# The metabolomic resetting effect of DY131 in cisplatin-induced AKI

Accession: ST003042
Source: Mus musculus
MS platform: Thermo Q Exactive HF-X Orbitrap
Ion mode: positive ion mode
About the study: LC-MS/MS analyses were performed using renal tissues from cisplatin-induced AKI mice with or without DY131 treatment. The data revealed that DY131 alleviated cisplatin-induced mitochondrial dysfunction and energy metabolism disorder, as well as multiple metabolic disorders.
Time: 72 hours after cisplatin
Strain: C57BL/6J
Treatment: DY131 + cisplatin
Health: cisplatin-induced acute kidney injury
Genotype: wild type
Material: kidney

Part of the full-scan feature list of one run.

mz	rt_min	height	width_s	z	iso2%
748.5	4.35	2.5e4	8	-	-
214.1	4.35	2.2e4	15	-	-
322.2	4.35	1.6e4	8	-	-
718.8	4.36	5.3e4	11	-	-
80.0	4.36	3.8e4	12	-	-
747.8	4.36	2.9e4	9	-	-
385.3	4.38	2.8e5	6	1	-
303.1	4.38	2.0e5	8	-	-
174.1	4.38	1.4e5	5	-	-
703.8	4.38	7.0e4	14	-	-
689.8	4.38	5.7e4	15	-	-
646.3	4.38	3.6e4	5	-	-
91.1	4.38	3.5e4	8	-	-
197.0	4.38	3.4e4	16	-	-
339.0	4.38	2.3e4	7	-	-
210.1	4.40	2.9e5	4	-	-
603.3	4.40	1.6e5	5	-	-
638.3	4.40	1.3e5	5	1	-
643.3	4.40	9.6e4	4	-	-
194.2	4.40	5.9e4	36	-	-
659.3	4.40	4.8e4	8	-	-
107.0	4.40	4.1e4	21	-	-
733.4	4.40	3.6e4	13	-	-
239.0	4.40	1.6e4	9	-	-
126.1	4.41	2.6e5	6	-	-
214.1	4.41	2.4e5	6	-	-
258.1	4.41	1.4e5	4	-	-
254.1	4.41	1.1e5	5	-	-
288.2	4.41	6.3e4	8	-	-
522.3	4.41	6.0e4	7	-	-
248.1	4.41	5.7e4	11	-	-
156.1	4.41	5.3e4	35	-	-
748.1	4.41	3.9e4	10	-	-
270.1	4.41	3.4e4	4	-	-
236.1	4.41	2.8e4	5	-	-
279.2	4.41	2.0e4	8	-	-
88.1	4.43	2.0e5	12	-	-
226.2	4.43	1.3e5	7	-	-
86.1	4.43	9.9e4	23	-	-
117.1	4.43	8.1e4	6	-	-
159.1	4.43	8.0e4	24	-	-
151.1	4.43	6.4e4	8	-	-
299.1	4.43	3.6e4	37	-	-
315.1	4.43	3.0e4	11	-	-
235.1	4.43	2.7e4	26	-	-
225.2	4.43	2.4e4	23	-	-
243.1	4.43	2.0e4	12	-	-
223.1	4.44	3.9e5	24	-	-
196.0	4.44	3.5e5	41	-	-
110.1	4.44	9.7e4	17	-	-
635.4	4.44	6.5e4	4	-	-
217.1	4.44	6.2e4	6	-	-
900.0	4.44	5.9e4	9	-	-
148.1	4.44	4.2e4	13	-	-
784.6	4.44	4.1e4	10	-	-
878.0	4.44	4.0e4	10	-	-
855.5	4.44	3.2e4	6	-	-
877.5	4.44	3.2e4	10	1	-
635.7	4.44	3.2e4	9	-	-
231.1	4.44	3.1e4	4	-	-
233.1	4.44	1.5e4	6	-	-
275.1	4.44	1.4e4	7	-	-
74.1	4.46	3.4e5	4	1	-
337.3	4.46	2.2e5	5	1	22
129.1	4.46	2.1e5	10	-	-
304.2	4.46	1.4e5	4	-	-
921.5	4.46	8.5e4	6	1	-
288.2	4.46	6.0e4	5	-	-
548.3	4.46	5.7e4	5	-	-
899.5	4.46	5.6e4	8	1	-
204.1	4.46	5.6e4	7	-	-
508.3	4.46	5.2e4	4	-	-
256.2	4.46	4.7e4	16	-	-
620.4	4.46	4.4e4	9	-	-
620.7	4.46	3.4e4	9	-	-
139.1	4.47	2.0e5	7	-	-
85.1	4.47	2.0e5	11	-	-
524.3	4.47	8.3e4	5	-	-
944.1	4.47	8.0e4	10	1	-
922.0	4.47	6.8e4	10	-	-
234.0	4.47	6.8e4	9	-	-
343.1	4.47	3.3e4	11	-	-
606.0	4.47	2.8e4	9	-	-
81.0	4.47	2.7e4	18	-	-
190.1	4.49	1.8e5	4	1	-
792.6	4.49	1.2e5	12	1	23
943.6	4.49	1.0e5	8	1	-
650.1	4.49	9.6e4	8	-	-
758.6	4.49	8.9e4	10	-	-
252.2	4.49	8.8e4	4	-	-
966.1	4.49	8.6e4	8	1	-
173.1	4.49	6.4e4	7	-	-
80.0	4.49	4.2e4	16	-	-
810.6	4.49	3.2e4	10	-	-
280.1	4.51	1.3e5	8	-	-
313.3	4.51	9.9e4	4	-	-
965.6	4.51	9.0e4	9	1	-
987.6	4.51	8.9e4	13	1	-
988.1	4.51	8.7e4	11	-	-
649.7	4.51	7.6e4	13	-	-
